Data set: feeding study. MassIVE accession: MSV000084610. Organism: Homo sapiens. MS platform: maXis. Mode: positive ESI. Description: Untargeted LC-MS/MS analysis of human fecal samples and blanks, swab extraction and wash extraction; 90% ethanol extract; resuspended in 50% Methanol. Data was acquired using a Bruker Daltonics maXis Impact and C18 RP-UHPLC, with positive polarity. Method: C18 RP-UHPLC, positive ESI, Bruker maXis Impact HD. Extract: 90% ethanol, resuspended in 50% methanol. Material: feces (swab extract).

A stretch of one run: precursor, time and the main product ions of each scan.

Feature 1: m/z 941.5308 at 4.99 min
265.1539 ... 4; 221.1294 ... 16; 219.1142 ... 4; 199.1179 ... 7; 190.1123 ... 5; 188.0961 ... 4; 178.1080 ... 5; 177.1052 ... 55; 175.0891 ... 9; 168.1003 ... 10; 166.0836 ... 6; 161.1108 ... 4; 159.0949 ... 4; 155.0930 ... 12; 146.0881 ... 23; 144.0714 ... 7; 134.0841 ... 7; 133.0807 ... 100; 131.0655 ... 9; 124.0758 ... 29; 117.0866 ... 10; 115.0707 ... 4; 113.0551 ... 6; 102.0638 ... 22; 89.0563 ... 49; 87.0404 ... 15; 80.0515 ... 6; 73.0257 ... 5

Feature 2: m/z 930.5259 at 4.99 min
265.1542 ... 4; 221.1300 ... 16; 219.1130 ... 3; 210.1077 ... 3; 199.1176 ... 7; 190.1125 ... 4; 188.0952 ... 4; 178.1082 ... 4; 177.1054 ... 54; 175.0894 ... 9; 168.1007 ... 10; 166.0837 ... 7; 161.1109 ... 3; 159.0951 ... 4; 155.0930 ... 14; 146.0879 ... 19; 144.0714 ... 6; 134.0841 ... 7; 133.0807 ... 100; 131.0649 ... 9; 124.0757 ... 28; 117.0863 ... 8; 113.0552 ... 5; 102.0635 ... 21; 89.0562 ... 48; 87.0408 ... 13; 80.0514 ... 6; 73.0256 ... 5

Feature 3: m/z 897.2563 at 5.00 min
265.1543 ... 4; 221.1297 ... 14; 219.1144 ... 4; 199.1174 ... 6; 190.1128 ... 4; 178.1084 ... 4; 177.1053 ... 47; 175.0891 ... 9; 168.1002 ... 9; 166.0827 ... 7; 159.0961 ... 4; 155.0927 ... 13; 146.0880 ... 19; 144.0711 ... 5; 134.0841 ... 6; 133.0806 ... 100; 131.0648 ... 9; 124.0759 ... 28; 117.0864 ... 9; 115.0711 ... 4; 113.0553 ... 5; 111.0685 ... 3; 102.0637 ... 25; 89.0562 ... 44; 87.0403 ... 13; 80.0512 ... 7; 73.0255 ... 6

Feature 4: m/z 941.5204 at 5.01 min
265.1515 ... 4; 221.1272 ... 15; 219.1118 ... 3; 199.1157 ... 5; 190.1095 ... 4; 188.0935 ... 6; 178.1070 ... 4; 177.1033 ... 52; 175.0869 ... 9; 168.0985 ... 9; 166.0818 ... 7; 159.0939 ... 5; 155.0916 ... 13; 146.0864 ... 20; 144.0695 ... 8; 134.0824 ... 6; 133.0792 ... 100; 131.0640 ... 10; 124.0744 ... 28; 117.0852 ... 10; 115.0696 ... 4; 113.0545 ... 6; 102.0624 ... 22; 90.0581 ... 3; 89.0551 ... 55; 87.0395 ... 14; 80.0502 ... 6; 73.0244 ... 5

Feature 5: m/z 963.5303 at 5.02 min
265.1518 ... 6; 232.1171 ... 4; 221.1273 ... 17; 210.1062 ... 5; 199.1151 ... 7; 190.1111 ... 5; 188.0939 ... 9; 178.1067 ... 5; 177.1032 ... 56; 175.0864 ... 10; 168.0982 ... 8; 166.0821 ... 10; 159.0937 ... 5; 157.0777 ... 4; 155.0914 ... 12; 146.0865 ... 22; 144.0696 ... 10; 134.0826 ... 7; 133.0791 ... 100; 131.0636 ... 9; 124.0742 ... 24; 117.0850 ... 11; 113.0542 ... 5; 102.0623 ... 19; 89.0551 ... 49; 87.0395 ... 14; 80.0510 ... 6; 73.0255 ... 5

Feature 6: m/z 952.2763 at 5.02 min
265.1512 ... 4; 232.1177 ... 4; 221.1271 ... 16; 219.1111 ... 3; 210.1060 ... 5; 199.1161 ... 6; 190.1107 ... 5; 188.0941 ... 6; 178.1064 ... 5; 177.1037 ... 57; 175.0869 ... 7; 168.0987 ... 10; 166.0820 ... 10; 159.0930 ... 6; 155.0912 ... 12; 146.0866 ... 23; 144.0698 ... 10; 134.0830 ... 6; 133.0793 ... 100; 131.0638 ... 7; 124.0744 ... 25; 117.0853 ... 8; 113.0542 ... 7; 102.0624 ... 22; 89.0551 ... 47; 87.0397 ... 13; 80.0505 ... 5; 73.0249 ... 5

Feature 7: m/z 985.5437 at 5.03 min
265.1522 ... 5; 254.1299 ... 5; 232.1174 ... 4; 221.1272 ... 18; 212.1226 ... 5; 210.1049 ... 6; 199.1154 ... 7; 190.1114 ... 5; 188.0934 ... 11; 178.1062 ... 5; 177.1034 ... 53; 175.0866 ... 10; 168.0989 ... 10; 166.0813 ... 15; 159.0939 ... 5; 155.0908 ... 11; 146.0862 ... 18; 144.0695 ... 13; 134.0832 ... 6; 133.0794 ... 100; 131.0638 ... 9; 124.0745 ... 27; 117.0852 ... 12; 113.0537 ... 5; 102.0624 ... 19; 89.0555 ... 54; 87.0399 ... 14; 80.0504 ... 5

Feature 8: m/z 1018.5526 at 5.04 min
1017.0247 ... 5; 265.1496 ... 5; 232.1166 ... 7; 221.1271 ... 13; 210.1054 ... 9; 201.1015 ... 5; 188.0932 ... 13; 178.1069 ... 4; 177.1027 ... 54; 175.0864 ... 10; 168.0971 ... 7; 166.0812 ... 16; 159.0932 ... 4; 157.0768 ... 6; 155.0916 ... 9; 146.0863 ... 16; 144.0695 ... 15; 134.0815 ... 5; 133.0788 ... 100; 131.0631 ... 9; 124.0745 ... 21; 117.0846 ... 10; 113.0535 ... 7; 102.0619 ... 10; 89.0548 ... 51; 87.0392 ... 11; 80.0506 ... 5; 73.0245 ... 5

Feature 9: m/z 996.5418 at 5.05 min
265.1483 ... 10; 254.1282 ... 7; 232.1167 ... 11; 221.1256 ... 10; 210.1060 ... 6; 188.0933 ... 13; 178.1063 ... 6; 177.1026 ... 57; 175.0860 ... 11; 168.0971 ... 13; 166.0812 ... 21; 161.1081 ... 5; 157.0779 ... 6; 155.0906 ... 8; 146.0856 ... 20; 144.0688 ... 22; 134.0824 ... 6; 133.0788 ... 100; 131.0627 ... 9; 124.0744 ... 23; 117.0851 ... 9; 113.0547 ... 6; 102.0626 ... 13; 90.0580 ... 5; 89.0554 ... 52; 87.0392 ... 16; 80.0495 ... 6; 73.0242 ... 5

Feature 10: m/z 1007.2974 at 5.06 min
265.1502 ... 8; 254.1279 ... 5; 232.1170 ... 6; 221.1257 ... 19; 210.1042 ... 7; 190.1091 ... 5; 188.0923 ... 21; 180.0922 ... 4; 178.1067 ... 5; 177.1026 ... 54; 175.0855 ... 5; 168.0977 ... 5; 166.0814 ... 23; 159.0930 ... 6; 157.0760 ... 8; 155.0913 ... 7; 146.0857 ... 23; 144.0692 ... 18; 134.0831 ... 4; 133.0787 ... 100; 131.0632 ... 10; 124.0735 ... 23; 117.0844 ... 4; 113.0529 ... 4; 102.0618 ... 13; 89.0549 ... 53; 87.0394 ... 9; 80.0504 ... 4

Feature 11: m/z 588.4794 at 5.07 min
481.2450 ... 3; 437.2198 ... 3; 221.1315 ... 8; 188.0975 ... 3; 178.1095 ... 3; 177.1065 ... 40; 175.0891 ... 3; 168.1011 ... 6; 166.0847 ... 5; 155.0943 ... 7; 146.0890 ... 19; 144.0722 ... 9; 137.0582 ... 3; 134.0848 ... 6; 133.0815 ... 100; 131.0659 ... 7; 124.0767 ... 39; 117.0868 ... 5; 115.0721 ... 4; 113.0563 ... 4; 111.0692 ... 4; 102.0642 ... 43; 90.0597 ... 3; 89.0569 ... 84; 87.0411 ... 19; 80.0521 ... 23; 73.0619 ... 3; 73.0261 ... 33

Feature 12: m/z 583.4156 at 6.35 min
583.4144 ... 9; 565.3986 ... 5; 460.3377 ... 10; 459.3342 ... 44; 458.3301 ... 100; 441.3186 ... 10; 440.3198 ... 27; 355.2669 ... 5; 325.1670 ... 6; 323.1516 ... 5; 311.1502 ... 5; 295.1516 ... 7; 293.1384 ... 4; 283.1178 ... 4; 267.1233 ... 5; 265.1024 ... 5; 251.1272 ... 5; 237.1115 ... 8; 223.0977 ... 4; 211.0989 ... 5; 209.0811 ... 9; 181.0842 ... 9; 163.0746 ... 7; 137.0595 ... 6; 123.0816 ... 9; 123.0437 ... 9; 111.0804 ... 4; 97.0659 ... 7

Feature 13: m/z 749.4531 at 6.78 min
749.4504 ... 100; 746.9487 ... 2; 385.1871 ... 2; 363.1803 ... 3; 341.1599 ... 2; 311.1502 ... 2; 295.1560 ... 2; 291.2352 ... 3; 267.1217 ... 3; 255.1222 ... 3; 253.1450 ... 2; 247.2083 ... 5; 209.0795 ... 3; 197.0797 ... 2; 195.0985 ... 2; 181.0851 ... 3; 177.1143 ... 3; 168.1087 ... 2; 165.0954 ... 2; 147.0794 ... 2; 137.0957 ... 2; 137.0589 ... 3; 133.0860 ... 4; 124.0820 ... 2; 123.0810 ... 3; 123.0430 ... 5; 113.0599 ... 2; 87.0444 ... 2

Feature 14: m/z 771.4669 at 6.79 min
771.4630 ... 100; 769.4625 ... 4; 769.3901 ... 5; 329.1585 ... 4; 311.1478 ... 6; 297.1319 ... 4; 293.1340 ... 4; 283.1164 ... 5; 255.1207 ... 4; 237.1115 ... 6; 235.1337 ... 4; 223.0953 ... 4; 211.0940 ... 4; 209.0802 ... 9; 197.0800 ... 5; 195.0997 ... 6; 193.0862 ... 4; 181.0840 ... 4; 179.0727 ... 5; 177.1121 ... 6; 166.0920 ... 5; 139.0756 ... 4; 137.0580 ... 7; 133.0870 ... 8; 123.0813 ... 10; 123.0427 ... 10; 111.0801 ... 4; 109.0669 ... 4

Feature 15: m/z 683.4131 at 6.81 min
683.4121 ... 100; 680.4059 ... 3; 451.2324 ... 2; 407.2093 ... 2; 381.1893 ... 3; 369.1893 ... 2; 367.1748 ... 3; 341.1629 ... 2; 339.1418 ... 2; 323.1452 ... 3; 279.1213 ... 2; 267.1216 ... 3; 255.1218 ... 2; 247.2071 ... 4; 237.1111 ... 4; 209.0812 ... 6; 197.0815 ... 3; 193.0860 ... 2; 177.1123 ... 4; 163.0748 ... 2; 149.0983 ... 2; 137.0580 ... 3; 133.0864 ... 3; 123.0815 ... 5; 123.0419 ... 6; 121.1007 ... 2; 121.0642 ... 3; 89.0610 ... 4

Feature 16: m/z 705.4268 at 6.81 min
705.4243 ... 100; 703.3777 ... 3; 407.2062 ... 3; 403.1920 ... 3; 385.1904 ... 3; 329.1594 ... 3; 291.2316 ... 3; 255.1188 ... 3; 253.1428 ... 2; 253.1076 ... 2; 247.2083 ... 3; 237.1099 ... 2; 211.0936 ... 3; 209.0781 ... 4; 197.0805 ... 4; 195.1015 ... 3; 181.0869 ... 3; 179.1058 ... 2; 177.1128 ... 4; 177.0910 ... 2; 169.0864 ... 2; 166.0930 ... 2; 137.0587 ... 3; 133.0861 ... 4; 123.0422 ... 5; 121.0652 ... 3; 97.0649 ... 3; 89.0592 ... 3

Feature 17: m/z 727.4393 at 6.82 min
727.4399 ... 100; 425.2211 ... 5; 397.1864 ... 7; 367.1730 ... 8; 311.1529 ... 5; 295.1547 ... 7; 267.1204 ... 6; 255.1213 ... 7; 253.1458 ... 6; 253.1053 ... 6; 251.1263 ... 7; 237.1138 ... 13; 235.1294 ... 5; 223.0932 ... 6; 221.1167 ... 5; 209.0767 ... 7; 207.1026 ... 5; 197.0816 ... 9; 195.1000 ... 9; 181.0851 ... 14; 177.1112 ... 7; 166.0928 ... 5; 139.0761 ... 5; 137.0585 ... 10; 133.0888 ... 7; 124.0824 ... 5; 123.0416 ... 19; 109.1012 ... 5

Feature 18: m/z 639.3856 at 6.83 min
639.3871 ... 100; 561.3947 ... 3; 363.1847 ... 3; 337.1643 ... 6; 323.1520 ... 4; 309.1323 ... 4; 295.1545 ... 4; 295.1156 ... 4; 293.1713 ... 3; 291.2335 ... 3; 265.1104 ... 3; 249.1111 ... 3; 247.2079 ... 3; 237.1112 ... 7; 223.0961 ... 4; 209.0824 ... 6; 197.0790 ... 3; 195.1014 ... 4; 193.0832 ... 5; 181.0853 ... 9; 165.0915 ... 4; 137.0979 ... 4; 137.0596 ... 3; 133.0871 ... 7; 123.0811 ... 7; 123.0415 ... 8; 111.0798 ... 3; 89.0605 ... 6

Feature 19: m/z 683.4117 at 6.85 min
683.4128 ... 100; 385.1837 ... 7; 381.1883 ... 8; 341.1606 ... 9; 325.1664 ... 7; 323.1476 ... 10; 311.1484 ... 8; 309.1721 ... 8; 295.1133 ... 6; 269.1372 ... 6; 251.1290 ... 7; 239.0954 ... 6; 237.1140 ... 7; 223.0979 ... 9; 221.1183 ... 6; 211.0930 ... 8; 209.0788 ... 13; 197.0817 ... 9; 195.0998 ... 6; 181.0829 ... 9; 137.0597 ... 13; 133.0853 ... 9; 123.0822 ... 8; 123.0433 ... 16; 115.0742 ... 6; 113.0586 ... 7; 97.0660 ... 11; 89.0585 ... 6

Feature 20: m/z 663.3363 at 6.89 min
663.3400 ... 100; 661.3983 ... 35; 543.3884 ... 4; 419.2267 ... 3; 369.1881 ... 3; 341.1624 ... 4; 329.1573 ... 2; 325.1639 ... 4; 323.1478 ... 4; 255.1239 ... 4; 237.1117 ... 4; 221.1192 ... 4; 211.0959 ... 3; 209.0769 ... 4; 197.0799 ... 7; 193.0835 ... 3; 191.0687 ... 3; 181.0844 ... 4; 179.1066 ... 4; 165.0527 ... 3; 137.0575 ... 5; 133.0877 ... 5; 123.0814 ... 5; 123.0421 ... 11; 121.0632 ... 4; 113.0600 ... 3; 101.0606 ... 4; 89.0602 ... 3

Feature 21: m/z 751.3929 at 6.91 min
751.3922 ... 100; 749.4512 ... 5; 749.3703 ... 4; 631.4453 ... 2; 431.1856 ... 2; 385.1847 ... 3; 337.1684 ... 2; 321.1691 ... 3; 271.1103 ... 3; 267.1205 ... 2; 255.1228 ... 3; 251.1272 ... 3; 223.0946 ... 4; 221.1186 ... 3; 209.0787 ... 3; 197.0802 ... 8; 195.0999 ... 3; 193.0866 ... 2; 181.0835 ... 2; 169.0865 ... 2; 165.0917 ... 3; 153.0914 ... 3; 137.0608 ... 4; 133.0877 ... 4; 123.0801 ... 3; 123.0428 ... 9; 113.0606 ... 3; 97.0662 ... 4

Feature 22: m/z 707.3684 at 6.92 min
707.3654 ... 100; 705.4821 ... 4; 705.4226 ... 10; 705.3704 ... 6; 415.1906 ... 4; 403.1936 ... 7; 401.1794 ... 4; 369.1944 ... 5; 345.1567 ... 5; 341.1580 ... 6; 309.1337 ... 5; 295.1555 ... 5; 255.1215 ... 6; 237.1104 ... 6; 235.1340 ... 4; 221.1164 ... 4; 197.0797 ... 6; 195.1023 ... 7; 181.0835 ... 5; 179.0695 ... 4; 177.1124 ... 5; 165.0522 ... 4; 151.0745 ... 4; 137.0964 ... 5; 137.0593 ... 4; 133.0871 ... 6; 123.0808 ... 10; 123.0419 ... 8

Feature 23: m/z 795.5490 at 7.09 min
795.5482 ... 100; 459.2251 ... 2; 453.2146 ... 2; 439.1989 ... 2; 437.2144 ... 2; 399.1952 ... 2; 329.1616 ... 2; 311.1470 ... 2; 307.1519 ... 2; 285.1379 ... 2; 271.1164 ... 2; 267.1259 ... 2; 265.1426 ... 2; 251.1273 ... 2; 249.1133 ... 2; 237.1110 ... 4; 223.0953 ... 3; 211.0962 ... 2; 209.0794 ... 2; 197.0802 ... 3; 195.0983 ... 3; 181.0847 ... 3; 179.1084 ... 2; 179.0665 ... 2; 169.0874 ... 2; 137.0603 ... 3; 123.0801 ... 3; 123.0422 ... 4

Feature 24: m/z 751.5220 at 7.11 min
751.5217 ... 100; 749.4365 ... 2; 443.2298 ... 2; 409.2211 ... 2; 403.1946 ... 2; 387.1978 ... 2; 385.1856 ... 2; 381.1881 ... 3; 369.1906 ... 2; 327.1427 ... 2; 283.1161 ... 2; 267.1215 ... 2; 255.1250 ... 3; 237.1140 ... 4; 223.0926 ... 3; 221.1162 ... 2; 211.0901 ... 2; 209.0809 ... 5; 207.1002 ... 2; 197.0800 ... 2; 195.1012 ... 4; 193.0841 ... 2; 181.0872 ... 2; 165.0532 ... 2; 137.0587 ... 6; 123.0818 ... 3; 123.0436 ... 4; 97.0661 ... 3

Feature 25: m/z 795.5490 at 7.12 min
795.5493 ... 100; 793.4156 ... 4; 425.2089 ... 2; 415.1971 ... 2; 403.1922 ... 2; 381.1885 ... 2; 343.1746 ... 2; 329.1571 ... 2; 323.1480 ... 2; 295.1498 ... 2; 255.1221 ... 3; 251.1248 ... 2; 249.1098 ... 2; 237.1127 ... 2; 235.1332 ... 2; 211.0943 ... 4; 209.0795 ... 4; 197.0795 ... 3; 195.0995 ... 2; 181.0850 ... 4; 179.0681 ... 2; 155.0700 ... 2; 153.0532 ... 2; 124.0859 ... 2; 123.0825 ... 3; 123.0433 ... 5; 101.0602 ... 2; 99.0447 ... 2

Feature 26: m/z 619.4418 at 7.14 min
619.4420 ... 100; 559.0203 ... 2; 558.0189 ... 10; 541.0125 ... 4; 540.0085 ... 36; 477.9914 ... 16; 475.9962 ... 8; 457.9862 ... 2; 455.9882 ... 7; 415.9755 ... 4; 413.9803 ... 4; 395.9723 ... 2; 393.9745 ... 7; 353.9582 ... 3; 351.9595 ... 2; 331.9534 ... 4; 329.9569 ... 2; 329.1627 ... 2; 291.9399 ... 2; 289.9427 ... 2; 245.9402 ... 2; 209.0793 ... 3; 195.1013 ... 2; 181.0858 ... 2; 137.0589 ... 2; 123.0801 ... 3; 123.0430 ... 5; 113.0600 ... 3

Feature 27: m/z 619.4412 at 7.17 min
619.4416 ... 100; 558.0206 ... 15; 541.0084 ... 3; 540.0081 ... 40; 496.0055 ... 1; 477.9922 ... 13; 475.9965 ... 8; 457.9851 ... 3; 455.9907 ... 9; 415.9761 ... 5; 413.9760 ... 2; 393.9734 ... 6; 373.9682 ... 2; 352.9439 ... 2; 351.9628 ... 4; 331.9576 ... 2; 329.1645 ... 2; 311.1501 ... 2; 290.9263 ... 2; 255.1228 ... 2; 248.9831 ... 1; 235.1311 ... 1; 209.0807 ... 2; 195.1007 ... 1; 181.0841 ... 2; 137.0581 ... 2; 123.0812 ... 2; 123.0431 ... 3

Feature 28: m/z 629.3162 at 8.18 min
627.3410 ... 27; 385.1828 ... 26; 369.1874 ... 19; 341.1588 ... 29; 329.1589 ... 55; 327.1434 ... 21; 325.1637 ... 24; 323.1531 ... 28; 311.1458 ... 23; 307.1551 ... 16; 295.1530 ... 28; 295.1187 ... 17; 267.1186 ... 23; 255.1217 ... 38; 251.1250 ... 23; 237.1101 ... 29; 223.0961 ... 17; 209.0779 ... 51; 197.0794 ... 32; 195.1009 ... 33; 193.0844 ... 19; 183.0640 ... 17; 181.0837 ... 59; 179.1062 ... 17; 139.0754 ... 27; 137.0589 ... 23; 123.0797 ... 33; 123.0426 ... 100

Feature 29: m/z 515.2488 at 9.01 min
513.2635 ... 28; 311.1455 ... 26; 295.1515 ... 36; 283.2647 ... 29; 267.1215 ... 54; 256.2658 ... 29; 255.1203 ... 44; 253.1041 ... 30; 251.1267 ... 29; 237.1103 ... 76; 223.0973 ... 22; 209.0798 ... 74; 197.0795 ... 72; 195.1017 ... 63; 193.0844 ... 24; 183.0639 ... 28; 181.0844 ... 56; 179.0693 ... 33; 139.0748 ... 40; 137.0963 ... 32; 137.0565 ... 50; 123.0805 ... 45; 123.0419 ... 100; 121.1012 ... 28; 113.0592 ... 29; 111.0811 ... 24; 99.0445 ... 38; 97.0654 ... 33

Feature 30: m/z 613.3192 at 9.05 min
613.3229 ... 39; 611.3115 ... 36; 610.3456 ... 32; 341.1593 ... 53; 329.1574 ... 76; 327.1433 ... 35; 325.1647 ... 31; 323.1482 ... 45; 313.1639 ... 38; 311.1480 ... 78; 309.1317 ... 41; 295.1523 ... 59; 267.1216 ... 30; 255.1213 ... 40; 253.1045 ... 44; 251.1264 ... 33; 237.1117 ... 72; 211.0969 ... 28; 209.0803 ... 53; 197.0788 ... 73; 195.1000 ... 56; 193.0872 ... 29; 183.0631 ... 46; 181.0841 ... 76; 153.0910 ... 30; 137.0580 ... 33; 123.0806 ... 32; 123.0417 ... 100

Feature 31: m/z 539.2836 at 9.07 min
539.2831 ... 40; 537.3066 ... 28; 311.1481 ... 30; 295.1524 ... 71; 295.1183 ... 41; 293.1355 ... 45; 282.2814 ... 62; 279.1206 ... 30; 267.1224 ... 66; 255.1236 ... 31; 253.1066 ... 32; 237.1110 ... 60; 235.1324 ... 31; 235.0958 ... 30; 223.0948 ... 63; 209.0794 ... 39; 197.0797 ... 33; 195.1019 ... 49; 193.0847 ... 43; 181.0849 ... 38; 163.0736 ... 38; 139.0764 ... 31; 137.0582 ... 43; 123.1171 ... 30; 123.0811 ... 62; 123.0415 ... 100; 121.1017 ... 40; 109.1009 ... 37

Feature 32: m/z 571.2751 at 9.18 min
569.2931 ... 26; 329.1584 ... 65; 325.1632 ... 37; 323.1478 ... 24; 313.1648 ... 21; 311.1481 ... 31; 295.1533 ... 44; 267.1229 ... 38; 255.1221 ... 43; 253.1418 ... 27; 253.1065 ... 34; 251.1300 ... 23; 237.1110 ... 55; 235.1324 ... 24; 223.0942 ... 22; 221.1160 ... 24; 209.0805 ... 50; 197.0798 ... 41; 195.1013 ... 31; 193.0855 ... 35; 181.0861 ... 58; 179.0680 ... 37; 177.0882 ... 23; 139.0744 ... 30; 137.0573 ... 53; 123.0810 ... 30; 123.0416 ... 100; 97.0647 ... 22

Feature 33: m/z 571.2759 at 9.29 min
571.2795 ... 28; 569.3107 ... 36; 329.1592 ... 88; 325.1651 ... 34; 313.1612 ... 26; 311.1496 ... 47; 309.1342 ... 29; 295.1528 ... 58; 267.1206 ... 35; 255.1212 ... 48; 253.1041 ... 34; 251.1253 ... 28; 237.1091 ... 51; 223.0952 ... 28; 209.0800 ... 56; 197.0788 ... 65; 195.1002 ... 75; 193.0833 ... 36; 183.0648 ... 40; 181.0845 ... 82; 179.1058 ... 43; 177.0906 ... 44; 139.0736 ... 26; 137.0578 ... 55; 123.0814 ... 30; 123.0423 ... 100; 113.0592 ... 31; 99.0438 ... 27

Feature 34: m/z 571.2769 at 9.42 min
569.2932 ... 36; 329.1591 ... 62; 325.1626 ... 26; 323.1476 ... 26; 311.1480 ... 29; 295.1497 ... 32; 283.1187 ... 31; 267.1211 ... 28; 255.1222 ... 47; 253.1057 ... 35; 251.1266 ... 24; 237.1110 ... 62; 235.1306 ... 22; 223.0959 ... 31; 221.1164 ... 22; 209.0793 ... 66; 197.0794 ... 77; 195.1005 ... 42; 193.0831 ... 34; 183.0629 ... 25; 181.0847 ... 100; 179.1075 ... 35; 139.0742 ... 29; 137.0573 ... 38; 123.0803 ... 50; 123.0422 ... 86; 121.0626 ... 26; 97.0650 ... 28

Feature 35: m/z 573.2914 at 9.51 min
573.2913 ... 27; 571.4736 ... 45; 329.1568 ... 82; 325.1643 ... 32; 313.1654 ... 33; 311.1488 ... 63; 307.1506 ... 27; 295.1505 ... 34; 269.1368 ... 33; 267.1222 ... 30; 255.1220 ... 61; 253.1047 ... 30; 251.1266 ... 33; 237.1097 ... 49; 223.0949 ... 36; 221.1164 ... 33; 211.0964 ... 27; 209.0786 ... 28; 197.0799 ... 57; 195.0999 ... 45; 183.0639 ... 37; 181.0847 ... 61; 179.1049 ... 37; 137.0961 ... 37; 137.0581 ... 74; 123.0812 ... 60; 123.0417 ... 100; 113.0601 ... 29

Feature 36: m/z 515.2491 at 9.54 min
515.2549 ... 24; 513.2756 ... 37; 512.5071 ... 27; 325.1628 ... 28; 295.1568 ... 26; 271.1160 ... 28; 267.1197 ... 54; 256.2646 ... 39; 255.1205 ... 74; 253.1420 ... 39; 251.1263 ... 33; 237.1107 ... 54; 223.0950 ... 35; 211.0951 ... 30; 209.0783 ... 70; 207.1001 ... 24; 197.0792 ... 77; 195.1009 ... 57; 193.0838 ... 35; 181.0841 ... 92; 179.1076 ... 27; 137.0955 ... 32; 137.0574 ... 69; 123.0798 ... 62; 123.0419 ... 100; 121.0641 ... 27; 113.0592 ... 38; 97.0642 ... 27

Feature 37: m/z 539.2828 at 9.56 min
539.2816 ... 30; 537.2665 ... 33; 323.1443 ... 25; 311.1452 ... 24; 309.1364 ... 26; 307.1533 ... 25; 295.1530 ... 42; 295.1184 ... 29; 293.1357 ... 28; 283.2812 ... 26; 282.2812 ... 92; 279.1235 ... 28; 267.1240 ... 28; 251.1268 ... 40; 237.1100 ... 68; 235.1322 ... 34; 209.0791 ... 33; 195.1016 ... 33; 193.0828 ... 36; 181.0844 ... 39; 179.1053 ... 26; 179.0694 ... 34; 177.0888 ... 29; 137.0957 ... 38; 137.0592 ... 35; 123.0811 ... 48; 123.0421 ... 100; 109.1009 ... 27

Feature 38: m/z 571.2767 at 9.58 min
569.2986 ... 26; 329.1577 ... 54; 325.1651 ... 34; 323.1483 ... 29; 311.1471 ... 38; 309.1339 ... 24; 295.1540 ... 32; 283.1168 ... 21; 267.1210 ... 29; 255.1226 ... 36; 253.1078 ... 29; 251.1258 ... 24; 237.1110 ... 44; 235.1320 ... 22; 223.0942 ... 32; 221.1151 ... 22; 209.0788 ... 50; 197.0793 ... 54; 195.1004 ... 41; 193.0834 ... 36; 183.0643 ... 28; 181.0838 ... 57; 179.1057 ... 24; 139.0752 ... 31; 137.0581 ... 51; 123.0813 ... 49; 123.0420 ... 100; 121.0638 ... 30

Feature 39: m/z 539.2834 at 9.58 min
539.2881 ... 32; 295.1528 ... 73; 295.1154 ... 36; 293.1733 ... 33; 293.1370 ... 42; 282.2809 ... 100; 279.1193 ... 51; 267.1230 ... 35; 253.1407 ... 32; 253.1077 ... 33; 251.1252 ... 43; 237.1116 ... 89; 235.1314 ... 48; 223.0964 ... 45; 209.0801 ... 41; 195.0997 ... 54; 193.0857 ... 44; 181.0843 ... 77; 179.1064 ... 31; 177.0907 ... 54; 137.0964 ... 31; 137.0573 ... 43; 123.1164 ... 34; 123.0810 ... 69; 123.0422 ... 98; 109.1011 ... 39; 97.0637 ... 35; 95.0857 ... 32

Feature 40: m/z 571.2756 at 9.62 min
569.2957 ... 39; 329.1588 ... 65; 325.1624 ... 20; 313.1646 ... 26; 311.1492 ... 43; 297.1325 ... 22; 295.1526 ... 44; 271.1181 ... 23; 267.1210 ... 38; 255.1221 ... 41; 251.1280 ... 27; 237.1099 ... 70; 211.0938 ... 27; 209.0794 ... 52; 197.0795 ... 47; 195.1014 ... 39; 193.0844 ... 37; 181.0846 ... 58; 179.1062 ... 25; 177.0889 ... 33; 139.0754 ... 23; 137.0964 ... 29; 137.0582 ... 49; 123.0804 ... 47; 123.0424 ... 100; 121.0629 ... 23; 109.0657 ... 21; 97.0642 ... 31

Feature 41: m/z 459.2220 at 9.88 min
329.1584 ... 26; 269.1323 ... 26; 255.1216 ... 75; 237.1108 ... 24; 211.0924 ... 21; 197.0801 ... 32; 195.1018 ... 27; 193.0840 ... 24; 183.0633 ... 27; 181.0835 ... 40; 179.1061 ... 24; 179.0676 ... 23; 169.0852 ... 25; 165.0515 ... 21; 149.0969 ... 24; 139.0763 ... 33; 137.0962 ... 28; 137.0589 ... 50; 125.0222 ... 19; 124.0859 ... 29; 123.0815 ... 100; 123.0419 ... 63; 121.0629 ... 22; 113.0606 ... 28; 109.1015 ... 23; 109.0650 ... 28; 99.0442 ... 35; 97.0650 ... 38

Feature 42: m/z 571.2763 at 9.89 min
569.2911 ... 27; 329.1581 ... 56; 327.1421 ... 20; 325.1591 ... 19; 323.1485 ... 21; 313.1637 ... 26; 311.1486 ... 37; 295.1531 ... 35; 267.1212 ... 23; 255.1216 ... 41; 251.1256 ... 25; 237.1119 ... 40; 235.1295 ... 24; 223.0968 ... 24; 221.1187 ... 23; 211.0954 ... 21; 209.0790 ... 31; 197.0810 ... 31; 195.1012 ... 30; 193.0847 ... 27; 181.0844 ... 53; 179.1069 ... 27; 138.0636 ... 19; 137.0583 ... 47; 124.0869 ... 23; 123.0810 ... 48; 123.0417 ... 100; 99.0449 ... 20

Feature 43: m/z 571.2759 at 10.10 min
569.3042 ... 34; 329.1577 ... 68; 325.1622 ... 36; 313.1629 ... 25; 311.1476 ... 41; 309.1324 ... 26; 269.1366 ... 28; 267.1226 ... 37; 255.1225 ... 47; 251.1251 ... 28; 237.1127 ... 49; 223.0959 ... 26; 209.0791 ... 50; 197.0795 ... 46; 195.1012 ... 41; 193.0849 ... 36; 183.0646 ... 40; 181.0830 ... 83; 179.1054 ... 35; 153.0908 ... 30; 139.0756 ... 33; 137.0589 ... 53; 124.0868 ... 43; 123.0810 ... 61; 123.0425 ... 100; 109.0647 ... 24; 99.0444 ... 27; 97.0663 ... 31

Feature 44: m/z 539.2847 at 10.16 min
539.2776 ... 15; 351.1797 ... 17; 299.3092 ... 20; 295.1550 ... 27; 295.1153 ... 16; 293.1382 ... 20; 283.2821 ... 20; 282.2812 ... 100; 267.1199 ... 15; 251.1288 ... 19; 237.1100 ... 37; 235.1322 ... 15; 209.0812 ... 26; 195.1005 ... 21; 193.0843 ... 21; 181.0832 ... 27; 179.1055 ... 21; 165.0904 ... 16; 137.0964 ... 23; 137.0571 ... 17; 124.0869 ... 27; 123.0804 ... 37; 123.0422 ... 44; 121.1016 ... 16; 115.0748 ... 19; 109.1009 ... 27; 99.0442 ... 16; 97.0647 ... 21

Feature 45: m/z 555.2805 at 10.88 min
553.2990 ... 35; 313.1640 ... 21; 309.1302 ... 23; 295.1555 ... 36; 295.1156 ... 26; 267.1252 ... 21; 255.1205 ... 23; 251.1266 ... 29; 237.1087 ... 40; 235.1328 ... 33; 223.0950 ... 32; 209.0806 ... 26; 197.0773 ... 25; 195.0996 ... 34; 193.0833 ... 25; 181.0830 ... 27; 177.0877 ... 27; 169.0873 ... 25; 153.0914 ... 25; 137.0957 ... 41; 137.0584 ... 26; 125.0943 ... 22; 124.0870 ... 100; 123.0801 ... 93; 123.0430 ... 55; 121.1013 ... 22; 109.1006 ... 34; 97.0644 ... 21

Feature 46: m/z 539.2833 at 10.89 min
539.2826 ... 19; 537.2578 ... 18; 351.1783 ... 18; 299.3047 ... 18; 295.1533 ... 29; 283.2830 ... 28; 282.2810 ... 100; 264.2680 ... 17; 251.1251 ... 19; 237.1102 ... 34; 235.1316 ... 26; 209.0763 ... 20; 195.1004 ... 17; 193.0843 ... 19; 181.0840 ... 22; 179.1057 ... 26; 155.1070 ... 18; 137.0958 ... 22; 137.0577 ... 20; 124.0876 ... 90; 123.1190 ... 25; 123.0812 ... 52; 123.0424 ... 33; 113.0604 ... 20; 109.1014 ... 35; 99.0451 ... 18; 97.0655 ... 37; 95.0846 ... 17

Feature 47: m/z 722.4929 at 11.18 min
686.4410 ... 5; 685.4383 ... 18; 665.4626 ... 6; 664.4579 ... 28; 663.4557 ... 59; 609.3967 ... 6; 608.3965 ... 37; 607.3932 ... 82; 553.3406 ... 6; 552.3333 ... 34; 551.3309 ... 100; 497.2732 ... 4; 496.2704 ... 25; 495.2678 ... 86; 440.2091 ... 5; 439.2048 ... 18; 123.0813 ... 4; 121.1018 ... 3

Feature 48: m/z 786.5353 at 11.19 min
665.4571 ... 4; 664.4592 ... 14; 663.4537 ... 35; 609.3995 ... 4; 608.3986 ... 18; 607.3914 ... 38; 552.3319 ... 18; 551.3301 ... 36; 497.2753 ... 4; 496.2706 ... 8; 495.2673 ... 23; 439.2067 ... 5; 425.2133 ... 6; 385.1781 ... 5; 381.1868 ... 6; 255.1214 ... 4; 253.1042 ... 4; 251.1260 ... 4; 237.1111 ... 4; 197.0780 ... 4; 195.0997 ... 5; 137.0573 ... 4; 125.0912 ... 9; 125.0593 ... 4; 124.0873 ... 100; 123.0815 ... 8; 123.0411 ... 7; 122.0978 ... 6

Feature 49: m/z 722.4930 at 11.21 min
685.4370 ... 18; 665.4600 ... 5; 664.4578 ... 31; 663.4544 ... 59; 609.3969 ... 7; 608.3956 ... 36; 607.3925 ... 97; 553.3347 ... 7; 552.3334 ... 33; 551.3306 ... 100; 497.2728 ... 5; 496.2702 ... 31; 495.2681 ... 94; 440.2101 ... 5; 439.2058 ... 16

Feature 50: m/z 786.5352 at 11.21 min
665.4658 ... 4; 664.4597 ... 20; 663.4539 ... 38; 609.4046 ... 4; 608.3950 ... 23; 607.3916 ... 39; 553.3344 ... 4; 552.3361 ... 13; 551.3314 ... 36; 496.2716 ... 11; 495.2669 ... 32; 439.2047 ... 5; 387.2002 ... 4; 255.1212 ... 3; 237.1114 ... 4; 197.0791 ... 4; 125.0884 ... 7; 125.0617 ... 3; 124.0872 ... 100; 123.0817 ... 6; 123.0418 ... 4; 122.0971 ... 4

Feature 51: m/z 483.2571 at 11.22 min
483.2596 ... 9; 481.2475 ... 11; 293.1367 ... 8; 237.1098 ... 17; 223.0964 ... 9; 209.0788 ... 9; 195.1015 ... 12; 193.0834 ... 9; 181.0841 ... 13; 179.1061 ... 8; 179.0713 ... 8; 169.0868 ... 8; 163.1125 ... 9; 163.0747 ... 9; 149.1337 ... 9; 137.0960 ... 10; 137.0579 ... 8; 125.0932 ... 10; 124.0873 ... 100; 123.1192 ... 8; 123.0809 ... 44; 123.0421 ... 24; 121.1013 ... 10; 113.0595 ... 9; 111.0802 ... 9; 109.1015 ... 16; 107.0855 ... 8; 97.0649 ... 10
